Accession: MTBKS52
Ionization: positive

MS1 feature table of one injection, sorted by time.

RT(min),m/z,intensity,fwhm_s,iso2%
16.30,522.501,3.8e1,9,-
16.30,143.963,3.5e1,3,-
16.30,591.570,2.6e1,13,-
16.30,690.687,2.5e1,5,-
16.30,702.696,1.7e1,3,-
16.31,566.563,6.7e1,13,-
16.31,622.624,5.0e1,5,-
16.31,524.520,4.2e1,11,-
16.31,633.618,3.2e1,2,-
16.31,607.597,3.1e1,6,-
16.31,689.688,1.6e1,4,-
16.31,480.440,1.6e1,5,-
16.32,413.272,3.3e1,4,-
16.32,674.666,2.7e1,14,-
16.32,583.594,2.3e1,4,-
16.32,572.506,2.1e1,5,-
16.32,542.568,2.0e1,6,-
16.32,700.679,1.8e1,5,-
16.32,170.100,1.6e1,6,-
16.33,576.549,3.9e1,3,-
16.33,692.706,2.7e1,6,-
16.33,512.524,2.5e1,4,-
16.33,217.107,2.0e1,9,-
16.34,590.568,6.2e1,18,-
16.34,273.169,3.5e1,17,-
16.34,338.341,2.8e1,7,-
16.34,140.992,2.8e1,8,-
16.34,265.963,2.6e1,4,-
16.34,955.600,2.0e1,3,-
16.34,821.541,1.6e1,2,-
16.34,930.231,1.6e1,8,-
16.34,523.494,1.6e1,4,-
16.35,618.598,5.3e1,22,-
16.35,660.648,3.5e1,10,-
16.35,537.517,2.4e1,5,-
16.35,670.641,2.4e1,9,-
16.35,578.564,6.7e1,15,-
16.35,184.988,4.8e1,8,-
16.35,656.625,2.0e1,4,-
16.35,597.620,2.0e1,6,-
16.36,636.643,3.9e1,9,-
16.36,672.654,2.4e1,4,-
16.36,102.090,2.0e1,9,-
16.36,645.633,1.6e1,6,-
16.37,144.984,7.7e1,80,-
16.37,634.628,5.1e1,25,-
16.38,588.553,3.9e1,5,-
16.38,581.579,3.0e1,8,-
16.38,650.653,2.6e1,4,-
16.38,532.490,2.2e1,5,-
16.38,496.483,2.2e1,2,-
16.38,661.651,1.9e1,20,-
16.38,506.465,1.7e1,3,-
16.39,606.601,6.3e1,16,-
16.39,540.550,3.7e1,14,-
16.39,837.602,3.3e1,3,-
16.39,688.671,2.5e1,3,-
16.39,690.699,2.1e1,4,-
16.39,515.360,2.1e1,7,-
16.40,625.207,6.6e1,7,-
16.40,184.985,4.1e1,8,-
16.40,610.629,3.7e1,8,-
16.40,644.614,3.2e1,4,-
16.40,637.674,2.2e1,4,-
16.40,525.530,2.0e1,6,-
16.40,686.652,1.7e1,3,-
16.40,706.725,1.6e1,4,-
16.41,616.148,4.3e1,10,-
16.41,146.984,3.9e1,11,-
16.41,647.629,2.6e1,10,-
16.41,485.363,1.7e1,4,-
16.41,615.150,6.6e1,8,-
16.41,626.203,4.9e1,8,-
16.41,638.664,2.8e1,15,-
16.41,659.636,2.4e1,9,-
16.41,569.584,2.2e1,8,-
16.42,613.186,7.4e1,10,-
16.42,638.220,7.0e1,12,54
16.42,564.560,5.8e1,6,-
16.42,632.621,4.6e1,7,-
16.42,595.602,2.7e1,5,-
16.42,140.997,2.6e1,7,-
16.42,520.491,2.4e1,9,-
16.42,100.507,2.3e1,10,-
16.42,508.494,2.1e1,6,-
16.42,716.723,1.6e1,5,-
16.43,141.960,5.8e1,9,-
16.43,548.509,3.2e1,5,-
16.43,617.144,3.1e1,7,-
16.43,672.641,2.9e1,12,-
16.43,628.592,2.7e1,7,-
16.43,621.618,2.6e1,10,-
16.43,631.108,1.9e1,4,-
16.43,186.983,1.9e1,5,-
16.43,597.604,1.9e1,3,-
16.44,579.575,2.8e1,10,-
16.44,619.599,2.5e1,3,-
16.44,627.204,2.0e1,9,-
16.44,586.535,1.9e1,8,-
16.44,145.959,1.7e1,4,-
16.45,658.623,2.6e1,9,-
16.45,603.573,2.2e1,13,-
16.45,182.191,2.0e1,7,-
16.45,677.689,2.0e1,5,-
16.45,700.685,1.9e1,5,-
16.45,654.201,1.9e1,6,-
16.45,618.135,1.7e1,4,-
16.46,631.596,2.0e1,6,-
16.46,304.978,1.8e1,7,-
16.46,538.536,5.3e1,22,-
16.46,524.515,3.7e1,3,-
16.46,596.620,3.6e1,6,-
16.46,574.538,3.1e1,13,-
16.46,649.645,2.4e1,5,-
16.47,582.601,5.6e1,4,-
16.47,536.523,4.2e1,22,-
16.47,581.591,3.0e1,7,-
16.47,663.466,1.6e1,5,-
16.47,523.507,1.6e1,10,-
16.48,562.541,3.8e1,8,-
16.48,648.652,3.6e1,4,-
16.48,471.332,2.2e1,4,-
16.49,630.595,2.9e1,7,-
16.49,129.987,2.5e1,7,-
16.49,509.487,1.6e1,4,-
16.50,614.186,2.5e1,2,-
16.50,560.518,2.5e1,6,-
16.50,705.508,1.7e1,4,-
16.51,576.553,4.5e1,16,-
16.51,596.608,4.4e1,12,-
16.51,595.604,2.6e1,7,-
16.51,658.633,2.2e1,5,-
16.51,572.529,1.8e1,7,-
16.52,548.520,3.1e1,8,-
16.52,441.312,3.5e1,7,-
16.52,607.604,3.4e1,24,-
16.52,644.606,2.7e1,8,-
16.52,628.579,2.6e1,9,-
16.52,652.691,2.1e1,4,-
16.52,551.536,1.7e1,6,-
16.52,494.464,1.5e1,7,-
16.52,677.692,1.5e1,5,-
16.53,604.584,5.2e1,5,-
16.53,622.634,4.6e1,10,-
16.53,215.128,2.2e1,4,-
16.53,637.661,2.2e1,5,-
16.53,559.393,1.6e1,10,-
16.54,617.461,2.7e1,3,-
16.54,676.667,2.2e1,8,-
16.54,704.715,2.0e1,5,-
16.54,236.980,1.7e1,4,-
16.55,566.569,6.5e1,28,-
16.55,632.614,5.6e1,45,-
16.55,648.647,4.9e1,9,-
16.55,630.603,3.3e1,10,-
16.55,664.675,3.3e1,8,-
16.55,510.506,3.2e1,19,-
16.56,564.552,5.1e1,9,-
16.56,413.273,4.4e1,8,-
16.56,229.143,3.3e1,14,-
16.57,604.578,4.7e1,17,-
16.57,146.982,4.5e1,26,-
16.57,551.541,2.5e1,8,-
16.57,664.688,2.1e1,9,-
16.57,550.543,4.3e1,9,-
16.57,524.522,3.3e1,6,-
16.57,595.612,2.5e1,7,-
16.57,678.692,2.3e1,5,-
16.57,401.946,2.1e1,3,-
16.57,304.972,2.1e1,8,-
16.57,572.526,2.0e1,3,-
16.57,656.616,2.0e1,5,-
16.58,590.564,4.6e1,3,-
16.58,579.569,2.8e1,10,-
16.58,593.578,2.6e1,9,-
16.58,560.514,2.4e1,8,-
16.58,690.693,2.3e1,4,-
16.58,700.678,1.9e1,6,-
16.59,616.584,3.3e1,10,-
16.59,660.642,2.9e1,8,-
16.59,567.572,2.7e1,18,-
16.59,520.484,2.1e1,5,-
16.59,553.563,2.0e1,5,-
16.59,674.675,1.8e1,5,-
16.59,597.633,1.7e1,4,-
16.60,565.552,3.5e1,10,-
16.60,569.583,2.9e1,10,-
16.60,621.602,2.1e1,4,-
16.60,563.538,1.8e1,6,-
16.60,675.667,1.7e1,14,-
16.61,578.571,5.9e1,15,-
16.61,605.568,2.3e1,4,-
16.62,580.582,5.2e1,23,-
16.62,596.613,4.6e1,13,-
16.62,590.574,4.4e1,6,-
16.62,638.654,3.0e1,9,-
16.62,141.961,2.9e1,7,-
16.62,644.621,2.9e1,17,-
16.62,103.957,2.4e1,20,-
16.62,586.531,2.3e1,3,-
16.62,649.644,2.3e1,5,-
16.62,469.926,1.8e1,4,-
16.62,612.540,1.6e1,3,-
16.63,621.427,2.6e1,3,-
16.63,496.488,1.7e1,9,-
16.63,575.414,1.7e1,3,-
16.63,582.599,5.1e1,9,-
16.63,566.563,5.1e1,9,-
16.63,554.565,3.3e1,4,-
16.64,429.250,2.9e1,4,-
16.64,487.369,2.0e1,3,-
16.64,589.553,1.6e1,3,-
16.64,549.516,1.6e1,8,-
16.65,279.160,6.4e1,3,-
16.65,167.036,3.2e1,4,-
16.65,534.496,2.8e1,3,-
16.65,600.565,1.8e1,6,-
16.66,634.622,3.7e1,3,-
16.66,436.350,2.6e1,6,-
16.66,443.334,1.6e1,6,-
16.67,158.965,4.0e1,20,-
16.67,441.318,3.2e1,4,-
16.67,129.986,2.8e1,5,-
16.67,614.574,2.8e1,9,-
16.67,662.650,2.5e1,3,-
16.67,686.668,1.7e1,5,-
16.67,652.662,1.6e1,5,-
16.67,102.091,1.6e1,11,-
16.67,182.980,1.5e1,4,-
16.68,783.579,4.7e1,3,-
16.68,674.655,2.4e1,5,-
16.68,103.959,2.2e1,6,-
16.68,680.706,1.8e1,6,-
16.68,564.556,4.2e1,4,-
16.68,568.572,4.1e1,7,-
16.68,304.979,2.1e1,4,-
16.69,538.531,4.1e1,5,-
16.69,182.193,2.3e1,12,-
16.69,637.656,2.2e1,8,-
16.69,512.519,2.1e1,9,-
16.70,630.590,2.7e1,5,-
16.70,628.588,2.5e1,2,-
16.70,546.503,2.1e1,5,-
16.70,672.643,2.0e1,8,-
16.70,688.680,2.0e1,6,-
16.71,581.582,2.3e1,6,-
16.71,684.636,1.7e1,4,-
16.71,586.521,1.5e1,5,-
16.72,575.534,1.9e1,4,-
16.72,633.624,1.7e1,4,-
16.72,539.532,1.6e1,6,-
16.73,624.633,3.0e1,3,-
16.73,102.130,2.5e1,11,-
16.73,508.496,2.3e1,6,-
16.73,656.609,2.2e1,5,-
16.73,677.673,1.8e1,5,-
16.74,229.145,3.4e1,7,-
16.74,602.559,2.9e1,8,-
16.74,616.589,2.7e1,3,-
16.74,532.478,2.1e1,3,-
16.74,704.711,1.7e1,3,-
16.74,265.963,5.6e1,20,-
16.74,576.546,3.7e1,6,-
16.74,610.634,3.6e1,12,-
16.74,102.128,2.8e1,12,-
16.74,534.504,2.1e1,6,-
16.74,304.972,2.1e1,5,-
16.74,469.932,2.1e1,7,-
16.75,553.554,1.9e1,6,-
16.75,579.574,1.8e1,5,-
16.76,273.169,4.3e1,29,-
16.76,636.646,4.3e1,9,-
16.76,215.128,3.2e1,8,-
16.76,595.602,2.5e1,9,-
16.76,619.595,2.3e1,4,-
16.76,677.694,1.5e1,4,-
16.77,552.559,3.9e1,8,-
16.77,430.908,2.2e1,4,-
16.77,362.930,1.9e1,11,-
16.77,471.328,1.9e1,4,-
16.77,663.656,1.7e1,4,-
16.78,604.588,4.8e1,18,-
16.78,519.140,4.1e1,5,-
16.78,551.190,3.8e1,6,-
16.78,646.624,3.7e1,6,-
16.78,564.197,3.3e1,3,-
16.78,553.566,2.5e1,5,-
16.79,564.547,4.8e1,6,-
16.79,644.607,3.0e1,5,-
16.79,609.611,2.5e1,6,-
16.79,359.247,1.8e1,13,-
16.79,586.537,1.7e1,3,-
16.79,578.569,5.0e1,6,-
16.79,554.562,3.5e1,9,-
16.79,662.660,3.4e1,2,-
16.79,551.182,3.1e1,4,-
16.79,557.103,2.8e1,4,-
16.79,642.600,2.4e1,10,-
16.79,507.466,1.6e1,6,-
16.80,630.599,3.3e1,7,-
16.80,554.573,3.1e1,5,-
16.80,548.521,3.0e1,12,-
16.80,597.616,3.0e1,7,-
16.80,565.187,2.9e1,3,-
16.80,522.501,2.8e1,21,-
16.80,676.668,2.5e1,4,-
16.80,542.558,2.3e1,3,-
16.80,394.299,2.2e1,3,-
16.80,569.582,2.0e1,10,-
16.80,612.639,1.8e1,6,-
16.81,622.636,5.0e1,12,-
16.81,590.568,4.7e1,18,-
16.81,621.616,3.2e1,7,-
16.81,565.549,3.1e1,5,-
16.81,624.630,3.0e1,7,-
16.81,647.635,2.6e1,5,-
16.81,539.535,2.3e1,5,-
16.81,304.978,1.9e1,3,-
16.81,652.666,1.9e1,6,-
16.81,511.507,1.7e1,5,-
16.81,531.386,1.6e1,3,-
16.82,441.307,3.5e1,13,-
16.82,621.442,3.2e1,9,-
16.82,546.506,2.3e1,3,-
16.83,158.968,3.9e1,11,-
16.83,552.551,3.6e1,3,-
16.83,672.635,2.0e1,7,-
16.83,149.027,1.9e1,7,-
16.83,704.699,1.8e1,4,-
16.84,577.561,2.7e1,5,-
16.84,640.613,2.1e1,5,-
16.84,586.529,1.9e1,5,-
16.84,821.538,1.7e1,8,-
16.85,588.551,3.5e1,22,-
16.85,391.286,3.4e1,7,-
16.85,510.502,2.5e1,9,-
16.85,658.640,2.5e1,6,-
16.85,591.570,2.4e1,10,-
16.85,651.673,1.7e1,7,-
16.85,570.604,1.6e1,7,-
16.85,594.596,6.3e1,23,-
16.85,427.294,4.0e1,5,-
16.85,674.665,2.9e1,5,-
16.85,574.542,2.6e1,13,-
16.85,443.335,1.9e1,4,-
16.85,301.150,1.7e1,4,-
16.86,618.595,4.7e1,5,-
16.86,229.143,3.3e1,6,-
16.86,524.521,3.3e1,9,-
16.86,630.594,2.6e1,5,-
16.86,600.539,1.6e1,3,-
16.86,611.646,1.5e1,4,-
16.87,636.635,4.9e1,8,-
16.87,217.106,2.1e1,5,-
16.87,572.531,1.8e1,6,-
16.87,690.674,1.7e1,4,-
16.87,558.513,1.7e1,6,-
16.88,552.559,4.5e1,5,-
16.88,616.578,4.2e1,8,-
16.88,664.676,3.1e1,4,-
16.88,579.576,2.7e1,5,-
16.88,512.511,2.6e1,6,-
16.88,678.689,2.4e1,4,-
16.88,605.598,2.3e1,4,-
16.88,508.487,2.2e1,13,-
16.88,626.569,2.1e1,4,-
16.88,593.408,1.9e1,4,-
16.88,186.153,1.9e1,15,-
16.89,620.616,5.7e1,15,-
16.89,634.630,5.0e1,15,-
16.89,658.633,2.7e1,4,-
16.89,506.472,2.0e1,8,-
16.89,692.712,2.0e1,6,-
16.89,617.593,1.8e1,8,-
16.90,215.128,2.5e1,6,-
16.90,608.617,6.2e1,32,-
16.90,582.596,4.2e1,11,-
16.90,562.538,4.1e1,12,-
16.90,632.618,3.9e1,5,-
16.90,129.989,3.6e1,30,-
16.90,648.649,3.6e1,7,-
16.90,674.656,2.7e1,11,-
16.90,512.519,2.7e1,3,-
16.90,399.311,2.1e1,7,-
16.90,487.366,1.8e1,5,-
16.91,648.639,4.2e1,5,-
16.91,273.166,3.9e1,5,-
16.91,636.648,3.5e1,6,-
16.91,660.646,3.4e1,12,-
16.91,638.664,3.0e1,5,-
16.91,581.593,2.8e1,9,-
16.91,686.667,1.8e1,8,-
16.91,186.150,1.6e1,5,-
16.92,630.608,3.8e1,6,-
16.92,662.667,3.1e1,3,-
16.92,591.564,2.6e1,5,-
16.92,656.608,2.3e1,8,-
16.92,595.606,2.3e1,4,-
16.93,592.583,6.4e1,16,-
16.93,554.572,3.4e1,6,-
